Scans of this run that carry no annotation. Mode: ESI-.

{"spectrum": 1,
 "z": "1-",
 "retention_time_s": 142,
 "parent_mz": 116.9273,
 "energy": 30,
 "Mz": [90.0084,99.9246,116.9272],
 "i": [2.2,22.3,100.0]}

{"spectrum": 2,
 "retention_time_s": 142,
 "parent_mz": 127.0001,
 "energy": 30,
 "Mz": [78.7016,79.8036],
 "i": [98.5,100.0]}

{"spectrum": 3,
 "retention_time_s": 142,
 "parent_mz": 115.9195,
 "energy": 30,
 "Mz": [89.0134,99.9249,103.9674,115.9195],
 "i": [69.1,12.2,9.7,100.0]}

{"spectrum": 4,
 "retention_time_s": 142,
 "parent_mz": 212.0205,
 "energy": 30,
 "Mz": [92.0493,136.0426,141.0004,146.0965,148.1122,156.0115],
 "i": [27.8,21.3,30.0,45.8,100.0,19.0]}

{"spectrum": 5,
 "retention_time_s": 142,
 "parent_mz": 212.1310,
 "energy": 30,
 "Mz": [92.0493,136.0426,141.0005,146.0965,148.1121,156.0115],
 "i": [32.0,22.5,32.1,46.6,100.0,19.8]}

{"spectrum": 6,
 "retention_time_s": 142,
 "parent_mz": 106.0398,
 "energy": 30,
 "Mz": [88.5999,106.0399],
 "i": [3.1,100.0]}

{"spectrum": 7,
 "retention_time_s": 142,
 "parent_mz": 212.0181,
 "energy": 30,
 "Mz": [92.0493,136.0428,141.0004,146.0965,148.1121,156.0114,212.0152],
 "i": [28.4,19.7,28.5,48.7,100.0,21.0,6.3]}

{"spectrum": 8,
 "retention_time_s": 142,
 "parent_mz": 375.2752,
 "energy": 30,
 "Mz": [71.6973,81.7530,102.6501,120.8155,124.3724,150.4501,161.9921,170.6396,220.7573,300.6537],
 "i": [78.7,69.6,72.4,79.0,67.8,70.6,70.0,94.9,100.0,69.6]}

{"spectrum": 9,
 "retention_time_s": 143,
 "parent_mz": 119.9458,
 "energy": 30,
 "Mz": [96.6167],
 "i": [100.0]}

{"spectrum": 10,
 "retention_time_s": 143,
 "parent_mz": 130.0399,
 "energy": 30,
 "Mz": [89.0132,91.9287,110.9500,130.0401],
 "i": [45.5,11.7,11.8,100.0]}

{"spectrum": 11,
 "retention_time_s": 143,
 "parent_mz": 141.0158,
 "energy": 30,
 "Mz": [72.6174,74.2335,77.3837,131.0869,141.0195],
 "i": [27.0,21.7,23.7,23.6,100.0]}

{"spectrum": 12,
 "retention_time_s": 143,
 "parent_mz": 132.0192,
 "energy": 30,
 "Mz": [77.0131,91.0287,95.0202],
 "i": [36.7,100.0,23.4]}

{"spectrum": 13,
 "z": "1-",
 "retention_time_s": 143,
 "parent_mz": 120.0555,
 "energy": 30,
 "Mz": [88.7174,120.0555],
 "i": [5.6,100.0]}

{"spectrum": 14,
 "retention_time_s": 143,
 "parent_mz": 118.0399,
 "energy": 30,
 "Mz": [91.0288,100.9246,118.0397],
 "i": [46.2,42.9,100.0]}

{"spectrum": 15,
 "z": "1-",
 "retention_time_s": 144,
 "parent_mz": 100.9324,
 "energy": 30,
 "Mz": [83.9084,100.9324],
 "i": [0.8,100.0]}

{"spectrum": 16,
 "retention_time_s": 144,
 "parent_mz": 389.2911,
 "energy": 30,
 "Mz": [70.6494,70.9154,109.7863,118.9686,162.4490,224.9329],
 "i": [67.8,71.2,57.8,94.4,68.4,100.0]}

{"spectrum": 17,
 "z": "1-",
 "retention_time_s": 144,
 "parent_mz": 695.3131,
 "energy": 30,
 "Mz": [78.9577,83.0513,173.8234,205.1594,220.7578,270.1134,298.7306,447.1363,653.3032,695.3131],
 "i": [5.9,0.8,1.1,1.0,1.0,0.9,0.8,1.4,5.2,100.0]}

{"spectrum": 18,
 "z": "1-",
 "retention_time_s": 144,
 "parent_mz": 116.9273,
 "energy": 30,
 "Mz": [90.0085,99.9246,116.9272],
 "i": [1.2,25.3,100.0]}

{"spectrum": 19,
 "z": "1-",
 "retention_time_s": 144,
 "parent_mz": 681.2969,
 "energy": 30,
 "Mz": [78.9577,217.9854,218.0051,227.9303,239.0710,285.1264,447.1365,606.8677,653.3032,681.2974],
 "i": [42.2,2.6,2.8,1.8,1.9,9.9,10.6,2.1,34.3,100.0]}

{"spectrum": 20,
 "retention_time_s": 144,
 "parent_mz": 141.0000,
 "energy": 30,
 "Mz": [83.1200,114.0090],
 "i": [90.8,100.0]}

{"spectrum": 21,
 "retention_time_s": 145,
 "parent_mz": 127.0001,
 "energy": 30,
 "Mz": [70.4038,84.9690,88.8233,94.2414],
 "i": [85.1,90.8,92.0,100.0]}

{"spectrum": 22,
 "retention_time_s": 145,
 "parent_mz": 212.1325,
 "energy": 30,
 "Mz": [92.0494,134.0272,136.0425,141.0004,146.0966,148.1122,156.0116],
 "i": [29.3,6.2,20.6,30.8,41.2,100.0,21.0]}

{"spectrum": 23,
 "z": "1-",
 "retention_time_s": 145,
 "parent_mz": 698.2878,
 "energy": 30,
 "Mz": [177.0312,185.9190,281.9709],
 "i": [87.4,100.0,75.4]}

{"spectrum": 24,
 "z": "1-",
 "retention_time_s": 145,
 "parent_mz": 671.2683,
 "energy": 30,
 "Mz": [220.7504,330.1856,386.1233,658.8609,671.2684],
 "i": [3.4,2.3,2.0,2.3,100.0]}

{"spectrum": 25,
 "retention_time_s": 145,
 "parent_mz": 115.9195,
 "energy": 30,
 "Mz": [89.0133,99.9247,115.9198],
 "i": [77.8,14.7,100.0]}

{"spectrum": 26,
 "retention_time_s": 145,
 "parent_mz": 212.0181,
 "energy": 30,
 "Mz": [92.0493,134.0270,136.0425,141.0004,146.0966,148.1121,156.0115],
 "i": [27.3,5.9,18.2,30.5,48.2,100.0,20.5]}

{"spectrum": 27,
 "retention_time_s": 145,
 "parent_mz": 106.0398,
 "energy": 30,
 "Mz": [74.6632,90.0085,106.0399],
 "i": [2.5,2.9,100.0]}

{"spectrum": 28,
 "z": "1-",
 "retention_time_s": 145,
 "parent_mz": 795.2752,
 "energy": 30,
 "Mz": [99.9245,100.9324,115.9195,116.9274,158.9746,181.1007,203.0699,220.7493],
 "i": [2.1,26.8,100.0,1.6,42.5,1.6,1.5,2.4]}

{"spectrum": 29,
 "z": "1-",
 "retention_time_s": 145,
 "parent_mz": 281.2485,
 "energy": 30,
 "Mz": [70.3101,281.2485],
 "i": [1.0,100.0]}

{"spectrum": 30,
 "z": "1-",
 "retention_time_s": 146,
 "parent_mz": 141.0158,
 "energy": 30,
 "Mz": [114.0092,119.1358],
 "i": [100.0,87.1]}

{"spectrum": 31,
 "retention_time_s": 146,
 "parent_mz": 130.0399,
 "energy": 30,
 "Mz": [75.3595,87.5508,87.8422,89.0132,90.8828,130.0395],
 "i": [12.6,12.3,12.2,54.0,12.3,100.0]}

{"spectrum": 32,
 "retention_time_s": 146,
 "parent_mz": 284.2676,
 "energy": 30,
 "Mz": [119.9462,178.9103,220.7445,284.2677],
 "i": [1.5,2.2,1.9,100.0]}

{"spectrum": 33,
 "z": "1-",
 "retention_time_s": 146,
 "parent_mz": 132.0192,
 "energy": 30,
 "Mz": [77.0133,91.0287,132.0186],
 "i": [100.0,50.5,31.2]}

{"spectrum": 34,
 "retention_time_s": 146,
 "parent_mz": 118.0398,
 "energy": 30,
 "Mz": [91.0291,100.9248,102.9457,118.0401],
 "i": [51.5,39.5,10.5,100.0]}

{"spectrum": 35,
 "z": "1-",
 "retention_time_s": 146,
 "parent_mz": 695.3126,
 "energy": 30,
 "Mz": [78.9578,173.8228,173.8403,205.1589,427.1879,447.1331,653.3015,695.3130],
 "i": [6.2,1.0,0.7,1.4,1.6,1.5,3.4,100.0]}

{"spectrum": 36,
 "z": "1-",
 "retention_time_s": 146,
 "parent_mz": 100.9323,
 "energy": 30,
 "Mz": [99.9245,100.9323,100.9665],
 "i": [68.6,100.0,2.9]}

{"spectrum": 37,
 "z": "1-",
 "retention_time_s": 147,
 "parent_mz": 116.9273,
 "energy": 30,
 "Mz": [73.0279,90.0082,96.9977,99.9246,113.9695,116.9271],
 "i": [0.7,3.0,0.7,22.9,0.6,100.0]}

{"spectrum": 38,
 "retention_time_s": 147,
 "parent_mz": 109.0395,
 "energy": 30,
 "Mz": [82.0285,94.7724,109.0396],
 "i": [24.4,10.0,100.0]}

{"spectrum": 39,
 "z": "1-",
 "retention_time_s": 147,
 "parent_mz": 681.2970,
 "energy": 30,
 "Mz": [78.9577,218.7531,285.1262,355.1700,385.1807,447.1344,653.3015,681.2971],
 "i": [43.1,1.0,9.1,1.0,0.7,9.6,30.5,100.0]}

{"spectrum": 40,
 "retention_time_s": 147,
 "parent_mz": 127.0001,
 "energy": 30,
 "Mz": [73.2317,87.8421,94.7397],
 "i": [87.7,87.5,100.0]}

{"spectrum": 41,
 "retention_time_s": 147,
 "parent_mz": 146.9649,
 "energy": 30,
 "Mz": [75.9345,93.8707],
 "i": [95.2,100.0]}

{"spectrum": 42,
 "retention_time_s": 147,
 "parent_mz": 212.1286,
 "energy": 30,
 "Mz": [92.0494,134.0268,136.0427,141.0005,146.0965,148.1121,156.0115],
 "i": [31.8,7.2,21.9,31.7,47.0,100.0,21.3]}

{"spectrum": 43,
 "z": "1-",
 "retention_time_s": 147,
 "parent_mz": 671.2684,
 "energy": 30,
 "Mz": [207.2517,263.1098,436.9050,447.1376,671.2691],
 "i": [0.8,0.6,0.7,0.9,100.0]}

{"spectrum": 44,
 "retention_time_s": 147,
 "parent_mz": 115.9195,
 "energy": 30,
 "Mz": [89.0134,99.9244,115.9195],
 "i": [48.0,13.1,100.0]}

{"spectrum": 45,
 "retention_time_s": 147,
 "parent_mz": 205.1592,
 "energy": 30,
 "Mz": [95.0848,99.0567,162.8931,205.1593],
 "i": [0.9,0.8,1.3,100.0]}

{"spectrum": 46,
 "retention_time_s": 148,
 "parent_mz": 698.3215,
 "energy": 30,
 "Mz": [78.9579,104.9638,220.7428,244.8656,654.3033,656.3112,695.3018,698.3223],
 "i": [3.5,2.0,3.8,2.3,2.5,2.7,2.1,100.0]}

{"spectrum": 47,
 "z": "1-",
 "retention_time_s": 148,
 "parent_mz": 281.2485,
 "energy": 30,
 "Mz": [70.3104,281.2485],
 "i": [1.3,100.0]}

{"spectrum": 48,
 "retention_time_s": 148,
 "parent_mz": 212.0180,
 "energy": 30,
 "Mz": [92.0493,134.0271,136.0426,141.0006,146.0965,148.1121,156.0116],
 "i": [30.0,5.9,21.3,29.4,45.8,100.0,20.2]}

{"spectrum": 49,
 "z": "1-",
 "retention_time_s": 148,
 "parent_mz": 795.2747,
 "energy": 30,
 "Mz": [75.1053,99.9246,100.9324,115.9195,116.9271,158.9746,220.2388],
 "i": [1.6,6.5,34.2,100.0,2.8,43.8,3.3]}

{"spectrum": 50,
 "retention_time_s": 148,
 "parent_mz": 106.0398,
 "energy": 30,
 "Mz": [70.0231,75.2846,79.0290,80.5922,106.0398],
 "i": [2.9,3.0,4.5,3.3,100.0]}

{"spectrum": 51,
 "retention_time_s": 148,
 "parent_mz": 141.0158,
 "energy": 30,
 "Mz": [78.0244,109.1004,114.0089,141.0195],
 "i": [44.7,37.9,43.7,100.0]}

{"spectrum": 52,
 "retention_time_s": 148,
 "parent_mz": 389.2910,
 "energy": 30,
 "Mz": [102.9237,218.0111,306.8571,330.2563],
 "i": [53.7,100.0,61.2,57.2]}

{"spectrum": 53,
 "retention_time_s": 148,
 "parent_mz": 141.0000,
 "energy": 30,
 "Mz": [141.0195,141.0452],
 "i": [100.0,30.3]}

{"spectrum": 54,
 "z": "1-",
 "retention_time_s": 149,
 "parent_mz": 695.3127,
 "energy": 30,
 "Mz": [78.9578,173.8229,173.8385,285.1274,427.1898,653.2983,695.3132],
 "i": [2.8,0.9,0.8,0.5,0.7,3.3,100.0]}

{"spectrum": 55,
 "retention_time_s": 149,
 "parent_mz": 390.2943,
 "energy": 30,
 "Mz": [76.0524,105.8796,143.9897,214.2244,225.9111],
 "i": [14.4,14.6,16.0,100.0,16.2]}

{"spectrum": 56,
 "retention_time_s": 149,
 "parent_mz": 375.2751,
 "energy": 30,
 "Mz": [115.9203,174.7885,220.7551,291.3021],
 "i": [97.7,90.8,96.8,100.0]}

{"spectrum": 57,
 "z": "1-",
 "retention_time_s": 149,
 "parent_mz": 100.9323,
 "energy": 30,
 "Mz": [99.9246,100.9323,100.9667],
 "i": [63.6,100.0,1.0]}

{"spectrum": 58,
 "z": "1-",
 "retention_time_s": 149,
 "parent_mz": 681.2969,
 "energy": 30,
 "Mz": [78.9577,127.9347,285.1273,321.7832,348.7498,447.1341,569.7233,653.3030,681.2969],
 "i": [40.5,1.7,8.8,2.2,2.0,9.6,1.9,32.9,100.0]}

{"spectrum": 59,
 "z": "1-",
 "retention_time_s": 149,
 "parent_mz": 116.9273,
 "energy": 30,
 "Mz": [90.0083,99.9246,116.9272],
 "i": [2.5,21.7,100.0]}

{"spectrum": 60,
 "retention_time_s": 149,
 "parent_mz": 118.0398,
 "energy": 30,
 "Mz": [91.0291,100.9248,118.0401],
 "i": [53.3,39.4,100.0]}

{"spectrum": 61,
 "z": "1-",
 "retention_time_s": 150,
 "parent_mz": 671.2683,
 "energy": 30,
 "Mz": [80.9098,139.0724,149.1837,400.7607,671.2694],
 "i": [6.9,8.1,6.8,7.8,100.0]}

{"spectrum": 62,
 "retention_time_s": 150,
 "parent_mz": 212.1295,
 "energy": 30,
 "Mz": [92.0493,136.0426,141.0003,146.0964,148.1121,156.0114],
 "i": [27.5,22.7,26.2,41.9,100.0,18.9]}

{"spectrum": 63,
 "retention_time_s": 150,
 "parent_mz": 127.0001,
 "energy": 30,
 "Mz": [70.5048,73.2076,77.1116,87.5723,91.2355],
 "i": [73.4,78.8,81.0,100.0,85.1]}

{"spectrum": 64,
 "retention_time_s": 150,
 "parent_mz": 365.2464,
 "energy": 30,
 "Mz": [76.5659,100.5363,101.2931,153.3713,200.0797,200.8880,211.3091,220.7332,283.2647],
 "i": [24.6,20.8,25.5,25.3,24.0,44.4,24.1,25.6,100.0]}

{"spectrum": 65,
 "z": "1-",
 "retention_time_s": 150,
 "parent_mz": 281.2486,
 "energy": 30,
 "Mz": [116.9709,281.2486],
 "i": [1.1,100.0]}

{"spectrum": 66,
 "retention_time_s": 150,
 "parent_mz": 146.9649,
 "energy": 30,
 "Mz": [85.0686,91.7782],
 "i": [100.0,95.3]}

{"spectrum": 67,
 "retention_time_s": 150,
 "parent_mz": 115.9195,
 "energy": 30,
 "Mz": [89.0134,99.9248,107.9928,115.9194],
 "i": [48.2,20.1,7.6,100.0]}

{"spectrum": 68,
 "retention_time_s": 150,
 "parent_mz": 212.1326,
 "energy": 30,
 "Mz": [92.0494,134.0270,136.0426,141.0006,146.0965,148.1121,156.0116],
 "i": [33.6,7.2,23.5,30.6,46.0,100.0,24.4]}

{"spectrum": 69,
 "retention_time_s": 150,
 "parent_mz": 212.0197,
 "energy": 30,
 "Mz": [92.0493,134.0269,136.0427,141.0004,146.0965,148.1121,156.0114],
 "i": [27.4,5.6,20.3,31.3,43.9,100.0,19.0]}

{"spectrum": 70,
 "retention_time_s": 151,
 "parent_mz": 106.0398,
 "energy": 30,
 "Mz": [72.3172,78.4962,90.0084,106.0399],
 "i": [2.5,2.4,3.7,100.0]}

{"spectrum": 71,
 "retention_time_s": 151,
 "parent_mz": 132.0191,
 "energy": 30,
 "Mz": [77.0134,91.0288,129.8518],
 "i": [98.1,100.0,25.8]}

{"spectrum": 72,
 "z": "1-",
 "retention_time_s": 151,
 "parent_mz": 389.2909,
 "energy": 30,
 "Mz": [99.9139,203.7838,217.9892,249.8062],
 "i": [22.8,28.1,100.0,26.5]}

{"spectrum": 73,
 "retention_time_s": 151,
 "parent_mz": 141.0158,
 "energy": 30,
 "Mz": [109.1552,141.0196],
 "i": [54.7,100.0]}

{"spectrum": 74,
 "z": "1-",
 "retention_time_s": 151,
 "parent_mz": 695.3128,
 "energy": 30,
 "Mz": [78.9580,93.0885,149.9738,203.0812,273.8342,317.0177,653.3096,695.3129],
 "i": [2.1,2.0,1.9,1.8,1.8,1.7,2.6,100.0]}

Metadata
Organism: Homo sapiens
Instrument: Thermo Q Exactive HF hybrid Orbitrap
Material: iPSC-derived cardiomyocytes
Method: reversed phase C18, negative mode
Time: 12 days
Mass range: lowmz
Treatment: fatty acid supplementation
Genotype: wild type
Data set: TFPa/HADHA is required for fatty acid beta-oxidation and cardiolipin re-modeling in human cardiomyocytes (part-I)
